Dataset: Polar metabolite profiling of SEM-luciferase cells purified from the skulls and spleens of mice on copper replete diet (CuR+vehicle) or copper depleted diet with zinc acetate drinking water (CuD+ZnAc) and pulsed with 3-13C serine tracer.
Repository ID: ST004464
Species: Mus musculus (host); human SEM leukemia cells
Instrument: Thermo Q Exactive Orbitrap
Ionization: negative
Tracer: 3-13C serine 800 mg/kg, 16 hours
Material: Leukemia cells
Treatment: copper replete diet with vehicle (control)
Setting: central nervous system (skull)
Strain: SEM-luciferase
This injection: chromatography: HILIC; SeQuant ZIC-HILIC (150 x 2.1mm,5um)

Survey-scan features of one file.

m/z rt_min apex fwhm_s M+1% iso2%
226.013 7.75 5.3e6 50 13 37
175.025 7.78 1.3e9 19 - -
195.052 7.78 7.1e7 11 9 -
395.970 7.78 1.9e7 21 8 11
365.055 7.78 4.8e6 19 18 -
165.041 7.80 2.5e8 11 6 1
139.985 7.80 7.8e6 17 - -
369.086 7.82 6.9e6 10 17 75
311.063 7.82 5.4e6 11 9 -
339.075 7.84 2.7e7 11 12 39
664.121 7.84 8.3e6 15 36 16
338.079 7.84 7.0e6 10 - -
349.060 7.86 9.0e6 21 - -
98.967 7.86 6.8e6 10 - -
168.013 7.88 3.9e7 6 8 -
353.055 7.90 4.9e6 17 - -
331.073 7.92 1.7e8 29 14 4
96.970 7.92 1.9e7 19 - -
255.993 7.92 1.6e7 10 10 4
272.090 7.92 1.4e7 29 14 -
98.967 7.92 6.8e6 14 - -
212.003 7.92 5.9e6 17 10 6
265.057 7.94 5.0e6 14 14 -
88.041 7.99 3.6e7 11 4 -
374.116 8.01 5.8e6 11 19 -
339.059 8.01 4.8e6 22 - -
346.057 8.03 1.4e8 9 16 5
94.981 8.03 6.3e6 10 - -
678.141 8.03 5.8e6 10 38 14
175.025 8.05 1.1e9 5 - -
245.031 8.05 8.1e6 15 12 -
662.106 8.07 1.0e7 10 36 -
257.982 8.07 9.0e6 19 13 17
540.055 8.07 6.1e6 10 32 -
191.020 8.09 4.1e7 39 7 -
471.072 8.09 1.9e7 9 21 5
522.089 8.09 1.7e7 13 28 10
145.062 8.11 3.0e7 11 6 -
375.039 8.11 6.9e6 9 - -
175.025 8.13 5.1e9 5 - -
838.142 8.13 8.9e6 10 37 -
787.122 8.13 5.9e6 11 42 21
367.053 8.15 3.0e7 17 13 -
456.088 8.15 2.1e7 29 19 12
124.008 8.17 5.8e8 15 2 4
175.017 8.17 5.2e7 7 - -
624.070 8.17 7.9e6 13 - -
175.011 8.18 1.1e7 16 - -
125.007 8.18 4.9e6 15 - -
300.040 8.20 1.8e8 18 9 5
249.023 8.20 4.6e7 14 - -
174.018 8.20 3.1e7 34 - -
499.053 8.20 2.1e7 14 13 18
71.014 8.20 6.9e6 8 - -
749.087 8.20 5.3e6 10 - -
175.009 8.22 7.8e6 15 - -
175.088 8.24 2.1e7 26 - -
271.005 8.24 1.1e7 21 - -
175.033 8.26 6.4e7 31 - -
174.962 8.26 2.0e7 19 - -
358.048 8.28 7.3e6 50 - -
175.025 8.30 1.0e10 14 - -
87.009 8.30 3.4e7 14 5 -
175.036 8.34 3.0e7 27 - -
175.050 8.36 5.3e6 24 - -
322.022 8.38 1.0e7 32 - -
113.025 8.39 1.6e7 31 - -
71.014 8.39 8.0e6 10 - -
176.028 8.41 6.9e8 31 17 1
115.004 8.41 2.0e8 32 5 -
175.018 8.41 7.4e7 18 - -
153.997 8.41 2.9e7 15 - -
174.964 8.41 2.1e7 18 - -
175.038 8.41 1.7e7 26 - -
211.002 8.41 1.6e7 26 - -
175.091 8.41 9.9e6 11 - -
175.018 8.43 6.8e7 18 - -
142.999 8.43 2.2e7 23 7 -
175.042 8.43 1.1e7 9 - -
351.058 8.45 3.3e8 27 15 3
212.999 8.45 6.8e6 23 - -
157.015 8.45 5.5e6 40 - -
71.014 8.47 6.0e6 10 - -
175.032 8.49 4.3e7 31 - -
359.044 8.49 2.6e7 49 15 -
373.040 8.51 2.7e7 19 15 -
175.086 8.51 1.8e7 13 - -
175.019 8.57 5.5e7 11 - -
112.988 8.59 8.9e6 32 - -
505.064 8.59 8.7e6 10 - -
127.004 8.60 1.9e7 40 - -
681.100 8.60 1.1e7 8 34 -
489.086 8.60 5.6e6 14 32 -
344.007 8.60 5.1e6 14 - -
406.010 8.62 9.1e6 10 16 -
146.040 8.62 6.6e6 5 - -
164.012 8.64 4.9e7 9 12 -
534.124 8.64 4.1e7 10 23 7
329.032 8.64 2.5e7 13 13 -
182.010 8.64 9.8e6 15 - -
